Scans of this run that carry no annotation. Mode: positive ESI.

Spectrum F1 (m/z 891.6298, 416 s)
mz,intensity
853.582,20
795.543,37
737.501,38
679.463,34
621.418,41
563.378,32
505.334,40
447.294,38
418.296,19
389.257,36
360.754,22
360.250,29
331.229,47
302.709,26
302.207,63
273.187,95
264.180,19
244.167,100
233.174,38
215.144,61
206.138,21
186.123,64
175.132,64
159.135,18
157.120,30
117.088,71
101.093,30
99.077,28

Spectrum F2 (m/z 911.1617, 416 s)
mz,intensity
909.605,46
909.100,65
908.603,52
773.552,17
483.347,17
445.351,18
407.298,30
367.274,19
294.212,19
291.719,29
291.215,78
262.201,45
251.182,18
233.173,89
217.181,28
204.090,21
195.147,21
175.132,100
166.125,28
159.136,28
157.119,64
137.108,42
117.088,30
115.071,23
108.083,17
101.093,43
99.078,26
87.039,23

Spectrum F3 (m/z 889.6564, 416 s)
mz,intensity
853.582,37
796.547,29
795.546,59
737.502,59
679.460,98
621.420,73
563.377,56
505.334,64
447.295,48
418.290,28
389.254,64
360.252,37
331.227,58
302.710,35
302.208,66
291.218,30
273.187,74
244.165,92
233.172,66
215.146,82
186.123,100
175.131,75
157.120,40
157.102,34
117.088,63
115.072,35
101.093,41
99.078,51

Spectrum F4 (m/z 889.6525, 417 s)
mz,intensity
795.543,37
737.500,48
679.461,44
621.417,33
563.377,39
505.337,30
447.293,34
389.256,31
360.250,35
331.229,51
302.208,73
291.217,22
273.188,100
264.181,18
244.166,77
233.175,53
215.146,67
206.138,23
186.124,65
175.132,61
159.136,27
157.120,29
157.102,30
117.088,65
115.072,24
101.092,38
99.077,31
87.040,18

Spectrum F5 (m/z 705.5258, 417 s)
mz,intensity
684.054,10
475.790,10
366.137,19
365.138,82
349.255,10
309.279,15
306.213,10
297.285,12
291.219,24
283.258,31
253.186,13
233.172,38
227.197,35
176.133,11
175.127,55
174.156,12
173.149,18
166.125,12
157.122,29
137.107,13
118.091,11
117.088,100
116.113,10
115.110,39
115.074,23
101.038,10
99.074,13
87.033,12

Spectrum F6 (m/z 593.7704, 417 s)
mz,intensity
564.380,13
563.384,14
505.333,21
447.292,41
390.255,15
389.254,22
313.195,14
273.185,20
253.845,13
244.164,22
235.161,16
233.173,58
215.145,48
195.805,33
195.146,39
186.123,32
175.131,84
166.126,74
157.122,37
157.101,16
137.106,66
117.088,95
115.072,20
108.082,100
101.092,21
99.078,42
87.041,15
81.027,22

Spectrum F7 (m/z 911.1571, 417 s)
mz,intensity
909.601,47
909.109,37
908.601,52
541.394,26
483.351,16
465.342,16
425.310,16
407.303,21
358.260,24
349.263,23
329.239,19
320.234,31
291.217,69
262.194,74
233.175,85
231.165,23
217.177,23
204.155,38
195.148,22
175.131,100
166.129,17
159.136,35
157.124,18
137.104,34
117.090,95
108.081,19
101.092,62
87.039,21

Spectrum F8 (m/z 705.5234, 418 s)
mz,intensity
703.519,16
702.498,20
701.799,10
687.494,8
366.139,8
365.135,47
349.259,17
309.273,8
292.216,12
291.210,12
283.264,19
234.175,9
233.176,46
231.194,11
227.199,23
204.156,10
175.132,100
174.158,25
173.153,57
173.118,11
166.128,10
159.140,16
117.089,82
115.108,64
115.072,21
101.092,13
99.080,9
87.041,11

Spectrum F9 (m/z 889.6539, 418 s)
mz,intensity
853.582,42
795.544,63
738.501,28
737.501,59
680.465,27
679.458,100
621.418,73
563.375,65
505.335,71
447.299,64
389.253,60
360.249,46
331.227,60
302.708,26
302.208,75
291.219,30
273.187,87
244.166,93
233.173,48
215.145,90
186.124,95
175.132,97
159.136,28
157.120,53
157.103,39
117.087,79
101.093,38
99.077,42

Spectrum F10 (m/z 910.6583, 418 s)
mz,intensity
909.104,28
908.601,28
908.117,9
907.622,11
541.406,12
465.342,10
349.762,9
320.240,22
292.219,14
291.722,19
291.217,56
262.195,26
233.173,78
217.179,10
215.164,13
204.155,10
195.148,15
175.131,100
167.131,9
166.128,16
157.122,25
137.104,30
117.088,35
115.069,17
108.083,14
101.093,12
99.078,11
87.039,13

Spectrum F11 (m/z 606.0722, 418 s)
mz,intensity
495.270,26
415.747,32
386.222,58
357.190,45
349.204,26
329.177,28
307.101,28
290.154,54
262.134,28
261.135,33
247.045,30
233.108,39
232.115,44
227.199,76
214.118,27
213.785,52
213.122,100
203.094,28
194.104,33
193.772,65
175.131,55
175.094,27
174.067,44
161.079,37
155.077,31
137.105,38
117.089,46
99.077,35

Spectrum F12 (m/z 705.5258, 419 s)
mz,intensity
703.501,10
702.491,12
687.491,7
366.144,8
365.137,32
350.257,9
349.262,11
309.283,6
292.229,8
291.219,11
283.267,11
241.215,6
233.175,24
231.192,10
227.203,14
204.155,6
176.133,14
175.132,57
173.151,55
166.127,9
159.137,7
133.086,7
117.088,100
115.108,28
115.077,8
108.082,6
101.091,9
87.040,6

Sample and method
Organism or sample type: Homo sapiens
Mass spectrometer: maXis
Sample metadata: material: skin; clinical group: healthy
Data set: DrugMetabolism
